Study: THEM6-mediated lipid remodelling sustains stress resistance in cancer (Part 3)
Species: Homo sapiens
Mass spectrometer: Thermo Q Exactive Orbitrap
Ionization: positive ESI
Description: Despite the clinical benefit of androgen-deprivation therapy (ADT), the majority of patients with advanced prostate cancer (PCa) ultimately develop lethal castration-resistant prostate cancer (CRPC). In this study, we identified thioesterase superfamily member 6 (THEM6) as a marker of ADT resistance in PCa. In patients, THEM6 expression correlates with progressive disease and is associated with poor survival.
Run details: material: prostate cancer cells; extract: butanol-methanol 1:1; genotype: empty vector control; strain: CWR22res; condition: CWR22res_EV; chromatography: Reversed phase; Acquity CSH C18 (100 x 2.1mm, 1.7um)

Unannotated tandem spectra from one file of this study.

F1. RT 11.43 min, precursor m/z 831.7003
data = [(184.0736, 664), (264.2685, 842), (265.2721, 837), (266.2733, 675), (355.0703, 581), (541.6611, 429), (631.6131, 436), (633.6309, 999), (651.6335, 569), (734.0056, 436)]

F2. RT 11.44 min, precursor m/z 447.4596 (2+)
data = [(71.0858, 27), (268.2994, 97), (296.8097, 36), (309.3973, 23), (314.3288, 79), (340.3194, 143), (341.3532, 90), (342.3552, 28), (438.4540, 50), (438.9505, 79), (447.4582, 999), (635.2725, 24), (741.8529, 26), (798.2187, 24)]

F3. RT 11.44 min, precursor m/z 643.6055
data = [(50.9711, 202), (92.0725, 232), (134.9124, 313), (156.0347, 266), (194.7918, 265), (314.2759, 498), (341.2925, 485), (342.3080, 343), (343.3099, 403), (604.4682, 378), (608.5579, 999)]

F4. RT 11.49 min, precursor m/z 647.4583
data = [(85.1016, 101), (421.9316, 98), (637.8544, 99), (647.4531, 999)]

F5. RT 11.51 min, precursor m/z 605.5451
data = [(116.0103, 999), (162.8771, 319), (196.9595, 443), (590.0549, 329), (605.5488, 435)]

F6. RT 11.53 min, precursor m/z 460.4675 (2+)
data = [(73.7709, 89), (95.7780, 90), (118.3968, 84), (134.2604, 86), (162.0407, 84), (233.7670, 113), (251.7658, 93), (268.2992, 125), (316.7670, 94), (359.6245, 91), (366.3363, 190), (460.4664, 999)]

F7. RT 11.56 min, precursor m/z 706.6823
data = [(59.0605, 999), (132.0624, 105), (159.8198, 110), (162.8861, 100), (300.7129, 116), (505.4350, 110)]

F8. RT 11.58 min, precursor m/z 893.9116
data = [(64.0185, 123), (158.1930, 145), (184.0723, 150), (192.2141, 172), (246.1321, 161), (320.8236, 172), (341.3528, 999), (607.6095, 625), (670.0692, 169)]

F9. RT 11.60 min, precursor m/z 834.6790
data = [(83.9862, 48), (171.9454, 49), (184.0724, 46), (834.6766, 999)]

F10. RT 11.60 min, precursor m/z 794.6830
data = [(66.9814, 343), (86.0254, 358), (99.1315, 395), (186.7786, 424), (264.2679, 999)]

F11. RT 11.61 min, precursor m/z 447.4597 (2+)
data = [(85.1012, 15), (268.2984, 101), (283.8016, 16), (296.8109, 24), (314.3272, 84), (314.8298, 38), (340.3188, 127), (341.3538, 100), (342.3536, 18), (438.4534, 62), (438.9494, 55), (439.4488, 39), (447.4583, 999), (554.5920, 19)]

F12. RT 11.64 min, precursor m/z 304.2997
data = [(111.1163, 345), (164.9296, 159), (199.1685, 175), (293.8676, 75), (304.2983, 999)]

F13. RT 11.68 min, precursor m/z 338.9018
data = [(142.9475, 999)]

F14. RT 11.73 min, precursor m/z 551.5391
data = [(64.9526, 661), (191.9348, 679), (279.0174, 629), (279.7307, 626), (511.9944, 724), (551.5415, 999)]

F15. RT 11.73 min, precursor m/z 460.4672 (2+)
data = [(82.7463, 108), (98.2271, 104), (129.0047, 105), (160.8204, 114), (167.3864, 114), (231.5838, 114), (354.5512, 138), (460.4653, 999)]

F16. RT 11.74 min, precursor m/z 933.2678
data = [(68.0405, 669), (124.0669, 722), (137.8989, 701), (310.1649, 999), (617.0616, 784)]

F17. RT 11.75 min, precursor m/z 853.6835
data = [(86.0963, 395), (264.2197, 256), (459.7930, 292), (648.6257, 348), (657.9300, 254), (794.5999, 941), (853.6763, 999)]

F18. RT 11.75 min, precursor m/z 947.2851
data = [(265.1347, 999), (275.7976, 893), (350.7986, 938), (462.5095, 862)]

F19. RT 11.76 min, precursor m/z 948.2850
data = [(74.0648, 365), (107.0698, 481), (360.8813, 999), (412.2993, 501), (521.0237, 485)]

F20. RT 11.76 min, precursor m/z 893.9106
data = [(66.7870, 453), (69.1466, 332), (69.6279, 343), (75.8302, 312), (83.6373, 359), (91.0292, 342), (112.3039, 375), (138.2730, 379), (184.7472, 456), (341.3511, 999), (681.8912, 482)]

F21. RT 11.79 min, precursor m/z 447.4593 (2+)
data = [(91.2928, 54), (268.3003, 122), (296.8107, 78), (314.3262, 50), (314.8316, 40), (340.3204, 154), (341.3515, 133), (372.6423, 39), (438.4548, 53), (438.9507, 92), (447.4585, 999), (554.5986, 38), (780.3797, 35), (816.6204, 35)]

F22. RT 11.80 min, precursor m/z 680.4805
data = [(72.9118, 244), (145.8530, 260), (262.7632, 230), (330.9856, 252), (551.3262, 440), (607.3856, 999), (645.5874, 299), (663.4501, 938)]

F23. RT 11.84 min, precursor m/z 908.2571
data = [(91.0567, 388), (147.1744, 329), (169.8641, 368), (355.0678, 999), (431.0830, 579), (515.5928, 446), (889.2868, 470)]

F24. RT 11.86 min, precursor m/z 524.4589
data = [(53.0658, 457), (144.0931, 806), (188.9835, 677), (231.0757, 612), (253.1938, 999), (290.2884, 639), (359.2719, 766)]

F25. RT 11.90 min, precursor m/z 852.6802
data = [(127.9782, 265), (136.0137, 242), (139.9919, 283), (210.8302, 293), (307.8026, 238), (313.7104, 261), (609.8953, 288), (710.8431, 289), (766.3012, 291), (793.6012, 999), (812.9313, 315), (852.6724, 663)]

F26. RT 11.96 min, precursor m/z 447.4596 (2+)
data = [(66.0687, 92), (72.8951, 88), (84.1032, 93), (85.1411, 107), (111.1869, 86), (114.0125, 86), (116.2372, 86), (193.2251, 107), (195.1733, 100), (268.2990, 177), (340.3185, 169), (447.4592, 999), (467.1276, 98), (656.5721, 107)]

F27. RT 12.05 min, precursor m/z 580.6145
data = [(87.0211, 911), (90.8833, 958), (161.9136, 958), (229.2484, 999)]

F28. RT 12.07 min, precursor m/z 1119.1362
data = [(120.8740, 71), (133.9101, 78), (249.1117, 72), (259.0752, 72), (536.5750, 999), (539.5883, 76), (636.8708, 81), (814.6516, 93)]

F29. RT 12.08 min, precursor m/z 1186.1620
data = [(213.9276, 162), (223.8765, 179), (313.2728, 857), (314.2764, 999), (315.2778, 386), (565.5506, 204), (566.5556, 742), (567.5594, 404), (806.2751, 204), (958.3850, 183)]

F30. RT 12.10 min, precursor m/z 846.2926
data = [(184.0728, 999), (239.0954, 42)]
